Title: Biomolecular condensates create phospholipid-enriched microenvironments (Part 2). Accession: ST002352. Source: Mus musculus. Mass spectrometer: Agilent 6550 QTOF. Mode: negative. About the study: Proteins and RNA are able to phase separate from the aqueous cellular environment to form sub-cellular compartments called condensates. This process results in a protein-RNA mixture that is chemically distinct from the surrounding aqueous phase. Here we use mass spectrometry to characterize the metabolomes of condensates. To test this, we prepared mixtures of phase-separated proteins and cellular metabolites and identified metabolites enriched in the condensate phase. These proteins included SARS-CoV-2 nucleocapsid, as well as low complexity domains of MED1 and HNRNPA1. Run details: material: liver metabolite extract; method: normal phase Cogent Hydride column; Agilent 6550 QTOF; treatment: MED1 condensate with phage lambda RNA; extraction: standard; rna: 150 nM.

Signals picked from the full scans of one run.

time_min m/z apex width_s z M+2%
2.97 185.010 3.4e4 17 - -
2.97 290.012 2.3e4 7 - -
2.97 125.001 2.2e4 23 - -
2.97 278.004 1.7e4 12 - -
2.97 238.094 1.7e4 10 - -
2.97 475.101 1.5e4 9 - -
2.99 209.006 1.4e4 4 - -
3.01 361.021 1.8e4 14 - -
3.01 280.995 1.6e4 7 - -
3.02 403.001 1.6e4 19 - -
3.02 449.011 1.4e4 11 - -
3.04 357.097 2.3e4 12 - -
3.06 387.026 2.9e4 14 - -
3.06 115.944 2.5e4 15 - -
3.06 44.997 1.9e4 16 - -
3.06 331.016 1.8e4 17 - -
3.07 186.046 3.0e4 16 - -
3.09 289.989 3.1e4 10 - -
3.09 271.988 1.9e4 5 - -
3.09 208.935 1.7e4 16 - -
3.09 467.008 1.5e4 23 - -
3.09 243.970 1.4e4 7 - -
3.11 269.984 2.9e4 10 - -
3.12 196.905 2.4e4 37 - -
3.14 289.274 2.4e4 9 - -
3.14 119.035 2.3e4 22 - -
3.15 185.011 3.3e4 8 - -
3.15 184.995 3.2e4 8 - -
3.15 287.993 3.1e4 20 - -
3.15 503.092 1.9e4 7 - -
3.15 255.000 1.8e4 14 - -
3.17 473.027 3.5e4 40 - -
3.17 238.985 2.1e4 32 - -
3.19 468.994 2.5e4 40 - -
3.21 260.023 2.7e4 20 - -
3.22 317.007 1.9e4 15 - -
3.24 262.993 2.5e4 41 - -
3.27 149.046 3.8e4 18 - -
3.27 223.024 2.6e4 8 - -
3.27 198.994 2.0e4 7 - -
3.29 199.038 2.5e4 10 - -
3.32 290.018 4.5e4 27 - -
3.32 369.007 2.3e4 34 - -
3.34 301.006 3.3e4 19 - -
3.35 269.088 2.1e4 8 - -
3.39 311.902 2.3e4 20 - -
3.42 317.006 2.1e4 11 - -
3.44 80.965 2.6e4 9 - -
3.44 158.083 1.9e4 10 - -
3.47 463.188 2.1e4 31 - -
3.50 333.036 4.1e4 54 - -
3.50 294.890 3.4e4 30 - -
3.50 312.901 2.2e4 9 - -
3.55 293.892 4.3e4 32 - -
3.55 193.036 2.9e4 16 - -
3.55 158.106 2.5e4 30 - -
3.62 337.078 4.0e4 12 - -
3.67 283.264 3.9e4 33 - -
3.67 343.082 3.7e4 13 - -
3.69 289.283 3.8e4 10 - -
3.69 460.114 2.7e4 17 - -
3.75 75.009 2.5e4 8 - -
3.75 619.289 2.3e4 8 - -
3.77 151.013 3.9e4 9 - -
3.82 190.036 4.1e4 189 - -
3.85 347.004 3.3e4 200 - -
3.87 105.019 3.4e4 10 - -
3.98 151.013 3.5e4 11 - -
4.02 324.130 3.0e4 9 - -
4.05 118.981 4.2e4 16 - -
4.05 239.078 4.2e4 35 - -
4.05 103.004 3.5e4 23 - -
4.05 262.972 3.1e4 23 - -
4.05 376.976 2.5e4 9 - -
4.07 85.029 2.9e4 17 - -
4.07 36.965 2.7e4 23 - -
4.08 401.076 4.5e4 18 - -
4.08 463.188 4.0e4 64 - -
4.08 131.035 3.0e4 14 - -
4.10 87.009 4.0e4 36 - -
4.10 239.023 3.8e4 60 - -
4.15 193.036 3.0e4 11 - -
4.16 165.040 2.8e4 9 - -
4.43 226.996 2.8e4 35 - -
4.51 294.983 3.4e4 38 - -
4.53 383.101 4.4e4 24 - -
4.56 282.085 4.0e4 25 - -
4.56 405.021 2.8e4 39 - -
4.58 503.112 3.0e4 10 - -
4.64 118.991 4.3e4 117 - -
4.68 39.004 3.2e4 86 - -
4.69 289.281 4.6e4 10 - -
4.69 244.988 2.7e4 38 - -
4.69 165.020 2.5e4 13 - -
4.71 114.934 3.4e4 45 - -
4.71 134.895 3.0e4 33 - -
4.71 241.010 2.6e4 15 - -
4.74 252.998 2.4e4 25 - -
4.81 289.432 3.1e4 9 - -
4.88 283.264 4.1e4 122 - -
4.88 195.906 3.5e4 37 - -
4.89 88.004 2.7e4 20 - -
4.91 605.156 4.6e4 57 - -
4.91 220.989 3.5e4 109 - -
4.94 622.132 2.4e4 24 - -
5.01 293.892 2.8e4 22 - -
5.04 143.082 3.0e4 52 - -
5.07 146.041 4.0e4 57 - -
5.07 123.545 3.4e4 44 - -
5.07 154.949 3.4e4 76 - -
5.16 241.011 2.8e4 26 - -
5.19 616.105 3.3e4 19 - -
5.26 860.195 4.0e4 9 - -
5.26 168.015 3.9e4 11 - -
5.37 154.949 2.6e4 5 - -
5.46 187.073 4.6e4 149 - -
5.47 333.038 4.0e4 122 - -
5.65 580.152 3.2e4 14 - -
5.83 168.991 3.0e4 5 - -
5.83 289.602 2.7e4 9 - -
6.20 168.988 3.4e4 22 - -
6.26 306.041 4.4e4 32 - -
6.45 191.020 4.4e4 148 - -
6.56 445.076 3.1e4 4 - -
6.68 749.080 4.3e4 7 - -
6.71 918.155 2.9e4 6 - -
7.09 195.051 4.2e4 15 - -
7.11 68.996 2.6e4 15 - -
7.31 138.972 3.8e4 7 - -
7.36 224.024 4.4e4 9 - -
7.41 188.982 2.7e4 19 - -
7.41 172.958 2.7e4 13 - -
7.46 622.132 3.1e4 37 - -
7.46 195.051 2.8e4 10 - -
7.52 329.039 3.2e4 47 - -
7.61 389.051 3.3e4 22 - -
7.82 324.094 3.3e4 9 - -
8.00 203.083 3.6e4 4 - -
8.00 203.103 2.6e4 4 - -
8.02 138.985 2.6e4 6 - -
8.10 565.128 4.2e4 5 - -
8.15 936.119 2.6e4 10 - -
8.27 393.011 3.9e4 69 - -
8.27 684.051 3.6e4 18 - -
8.28 282.021 3.6e4 32 - -
8.30 895.093 2.5e4 7 - -
8.32 389.015 3.5e4 58 - -
8.33 173.009 4.2e4 6 - -
8.33 352.052 4.1e4 37 - -
8.38 145.540 2.9e4 37 - -
8.42 147.030 3.7e4 7 - -
8.42 370.062 3.0e4 50 - -
8.42 111.009 2.8e4 6 - -
8.43 650.057 3.3e4 10 - -
8.43 118.994 2.7e4 95 - -
8.52 229.012 3.4e4 4 - -
8.53 282.066 3.2e4 7 - -
8.56 190.036 4.4e4 6 - -
8.56 127.077 2.6e4 5 - -
8.60 148.044 3.9e4 6 - -
8.61 784.149 2.3e4 10 - -
8.63 268.049 4.4e4 6 - -
8.63 417.073 4.3e4 141 - -
8.63 235.993 3.4e4 7 - -
8.63 187.098 3.0e4 7 - -
8.63 194.990 2.4e4 82 - -
8.63 174.952 2.2e4 8 - -
8.65 314.971 3.6e4 4 - -
8.65 89.024 3.4e4 7 - -
8.65 71.014 3.0e4 4 - -
8.65 308.995 2.5e4 4 - -
8.65 622.133 2.4e4 8 - -
8.68 1034.992 4.4e4 59 - -
8.68 253.039 2.9e4 4 - -
8.68 242.987 2.8e4 116 - -
8.68 560.078 2.5e4 9 - -
8.68 130.993 2.1e4 17 - -
8.70 249.977 2.3e4 29 - -
8.71 168.991 2.5e4 81 - -
8.73 251.004 4.0e4 5 - -
8.73 60.993 2.3e4 5 - -
8.75 144.994 4.4e4 141 - -
8.75 607.133 2.1e4 15 - -
8.80 244.988 2.2e4 66 - -
8.81 161.045 3.4e4 5 - -
8.83 99.009 4.0e4 11 - -
8.85 188.982 3.9e4 145 - -
8.85 138.985 3.4e4 95 - -
8.85 289.961 2.8e4 9 - -
8.85 250.002 2.7e4 9 - -
8.86 146.046 4.3e4 13 - -
8.86 250.093 2.2e4 4 - -
8.89 547.819 4.4e4 8 2 -
8.89 864.576 3.3e4 5 - -
8.91 665.214 2.1e4 6 - -
8.93 173.082 3.5e4 5 - -
8.95 535.820 4.2e4 8 2 -
8.95 840.575 3.0e4 8 - -
8.96 336.899 2.3e4 7 - -
8.98 145.540 2.0e4 11 - -
8.99 382.101 2.8e4 4 - -
9.03 129.019 3.8e4 6 - -
9.03 276.047 3.5e4 14 - -
9.03 173.005 2.5e4 7 - -
9.03 196.979 1.9e4 7 - -
9.03 276.995 1.9e4 42 - -
9.06 130.993 2.2e4 58 - -
9.06 596.021 1.7e4 20 - -
9.08 192.991 1.4e4 40 - -
9.08 639.090 1.3e4 14 - -
9.09 523.820 3.1e4 10 2 -
9.09 236.078 2.2e4 6 - -
9.11 378.097 2.6e4 7 - -
9.11 218.989 1.3e4 38 - -
9.13 174.089 3.9e4 17 - -
9.13 401.997 2.2e4 15 - -
9.13 509.312 1.6e4 5 - -
9.14 249.978 2.1e4 54 - -
9.14 323.032 2.1e4 11 - -
9.14 300.022 1.8e4 12 - -
9.14 244.058 1.8e4 14 - -
9.16 68.996 4.0e4 138 - -
9.18 128.035 3.9e4 8 - -
9.18 144.067 3.0e4 7 - -
9.18 170.046 3.0e4 7 - -
9.18 159.067 2.0e4 10 - -
9.19 404.046 1.5e4 9 - -
9.21 605.147 1.8e4 8 - -
9.21 180.990 1.4e4 39 - -
9.21 441.004 1.1e4 23 - -
9.23 613.140 3.1e4 8 - -
9.23 191.021 1.9e4 8 - -
9.23 131.945 1.6e4 39 - -
9.23 276.042 1.0e4 7 - -
9.23 450.019 9.0e3 19 - -
9.24 178.072 3.3e4 9 - -
9.24 270.066 2.5e4 6 - -
9.24 326.992 1.6e4 41 - -
9.24 243.087 1.3e4 5 - -
9.24 367.005 1.2e4 30 - -
9.24 769.990 1.1e4 6 - -
9.24 114.934 1.0e4 21 - -
9.24 171.140 9.9e3 10 - -
9.26 88.040 2.9e4 12 - -
9.26 161.045 2.5e4 8 - -
9.26 427.003 1.3e4 19 - -
9.26 156.030 1.3e4 4 - -
9.26 306.001 1.1e4 10 - -
9.26 505.012 8.1e3 13 - -
9.26 541.006 6.7e3 7 - -
9.28 330.076 4.2e4 7 - -
9.28 170.992 2.3e4 80 - -
9.28 428.039 1.8e4 8 - -
9.28 165.020 1.3e4 33 - -
9.28 202.998 1.3e4 39 - -
9.28 330.029 1.0e4 12 - -
9.28 980.020 9.2e3 23 - -
9.28 236.002 8.3e3 9 - -
9.28 503.007 8.2e3 11 - -
9.28 350.839 7.8e3 7 - -
9.29 319.008 4.4e4 9 - -
9.29 202.072 2.9e4 6 - -
9.29 61.988 2.5e4 64 - -
9.29 321.000 2.1e4 8 - -
9.29 212.060 1.7e4 8 - -
9.29 348.904 1.5e4 9 - -
9.29 227.041 1.3e4 38 - -
9.29 550.129 1.1e4 4 - -
9.29 307.002 9.3e3 18 - -
9.29 288.951 7.9e3 6 - -
9.31 290.036 3.6e4 8 - -
9.31 668.192 1.4e4 6 - -
9.31 323.020 1.1e4 6 - -
9.31 212.985 9.5e3 9 - -
9.31 268.994 8.4e3 17 - -
9.31 429.018 8.1e3 7 - -
9.31 387.002 7.9e3 6 - -
9.32 229.047 2.8e4 9 - -
9.32 266.931 1.8e4 29 - -
9.32 259.003 1.3e4 33 - -
9.32 44.997 1.2e4 20 - -
9.32 267.011 1.1e4 26 - -
9.32 385.002 9.5e3 5 - -
9.32 423.008 8.9e3 18 - -
9.32 256.237 8.9e3 20 - -
9.32 491.004 8.8e3 12 - -
9.32 449.098 8.6e3 17 - -
9.32 241.004 8.0e3 10 - -
9.34 226.997 1.7e4 42 - -
9.34 136.992 1.4e4 30 - -
9.34 185.057 1.3e4 18 - -
9.34 431.010 1.2e4 31 - -
9.34 317.030 1.2e4 8 - -
9.34 204.015 9.7e3 8 - -
9.34 403.005 9.7e3 6 - -
9.34 371.868 9.4e3 11 - -
9.34 419.010 7.7e3 12 - -
9.36 94.995 3.4e4 101 - -
9.36 97.960 2.6e4 39 - -
9.36 220.989 2.2e4 56 - -
9.36 156.003 2.1e4 58 - -
9.36 176.998 1.9e4 29 - -
9.36 435.083 1.3e4 32 - -
9.36 376.992 1.3e4 39 - -
9.36 418.076 1.2e4 32 - -
9.36 430.835 1.1e4 12 - -
9.36 374.989 1.1e4 5 - -
9.36 566.915 1.1e4 4 - -
9.36 282.017 9.9e3 16 - -
9.36 709.009 9.3e3 4 - -
9.36 101.934 9.2e3 19 - -
9.36 133.924 9.1e3 14 - -
9.36 1036.001 8.7e3 9 - -
9.36 711.008 8.4e3 4 - -
9.36 241.217 6.7e3 9 - -
9.38 162.983 3.4e4 136 - -
9.38 252.998 2.3e4 78 - -
9.38 175.995 1.8e4 13 - -
9.38 564.919 1.6e4 6 - -
9.38 302.996 1.6e4 41 - -
9.38 210.006 1.1e4 11 - -
9.38 372.867 1.0e4 11 - -
9.38 182.990 9.5e3 18 - -
9.38 236.999 8.5e3 11 - -
9.38 204.995 8.2e3 17 - -
9.38 616.057 7.6e3 4 - -
9.39 822.133 1.4e4 7 - -
9.39 308.999 1.4e4 39 - -
9.39 824.131 1.2e4 4 - -
9.39 647.070 1.2e4 8 - -
9.39 707.008 1.0e4 7 - -
9.41 351.104 2.6e4 10 - -
9.41 645.085 1.9e4 15 - -
9.41 469.015 1.3e4 16 - -
9.41 285.002 1.2e4 31 - -
9.41 649.077 1.2e4 7 - -
9.41 451.013 8.9e3 18 - -
9.41 212.980 8.0e3 12 - -
9.43 308.099 4.4e4 18 - -
9.43 566.093 3.1e4 11 - -
9.43 705.008 1.4e4 9 - -
9.43 568.053 1.0e4 6 - -
9.43 339.008 7.7e3 5 - -
9.44 467.027 4.0e4 38 - -
9.44 449.017 3.4e4 38 - -
9.44 253.915 3.2e4 31 - -
9.44 156.928 2.3e4 37 - -
9.44 703.009 1.8e4 10 - -
9.44 196.904 1.6e4 31 - -
9.44 820.129 1.1e4 5 - -
9.44 318.006 9.6e3 9 - -
9.44 284.942 8.8e3 17 - -
9.44 545.008 8.7e3 8 - -
9.46 330.894 2.1e4 30 - -
9.46 656.106 1.3e4 7 - -
9.47 254.913 3.4e4 31 - -
9.47 699.009 2.9e4 12 1 73
9.47 1045.022 1.6e4 8 1 64
9.47 272.055 1.5e4 6 - -
9.47 1043.024 1.3e4 5 - -
9.47 192.912 1.2e4 25 - -
9.47 205.035 1.1e4 5 - -
9.47 426.991 1.1e4 6 - -
9.47 987.096 8.9e3 6 - -
9.47 612.064 8.5e3 5 - -
9.49 610.076 1.9e4 9 - -
9.49 259.130 1.5e4 7 - -
9.49 238.983 1.4e4 32 - -
9.49 734.970 1.3e4 9 - -
9.49 643.089 1.1e4 7 - -
9.49 269.080 1.1e4 4 - -
9.51 195.906 3.2e4 76 - -
9.51 272.884 1.3e4 27 - -
9.51 716.999 1.3e4 11 - -
9.51 424.986 1.3e4 10 - -
9.51 408.998 1.1e4 9 - -
9.51 417.008 1.1e4 27 - -
9.51 719.003 1.0e4 11 - -
9.52 368.991 3.4e4 15 - -
9.52 304.062 2.4e4 9 - -
9.52 732.974 1.4e4 10 - -
9.52 661.066 1.3e4 17 - -
9.52 290.008 1.2e4 11 - -
9.52 302.008 1.1e4 17 - -
9.52 643.024 9.8e3 10 - -
9.52 636.041 9.6e3 24 - -
9.54 174.498 1.8e4 13 - -
9.54 604.067 1.8e4 32 - -
9.54 370.986 1.7e4 16 - -
9.54 607.133 1.6e4 28 - -
9.54 520.978 1.1e4 8 - -
9.54 61.018 1.0e4 22 - -
9.56 252.015 1.7e4 41 - -
9.56 337.041 1.4e4 11 - -
9.56 353.054 1.1e4 4 - -
9.57 154.949 4.3e4 75 - -
9.57 342.003 3.8e4 23 - -
9.57 275.052 1.5e4 16 - -
9.59 186.975 4.4e4 56 - -
9.59 173.958 3.3e4 31 - -
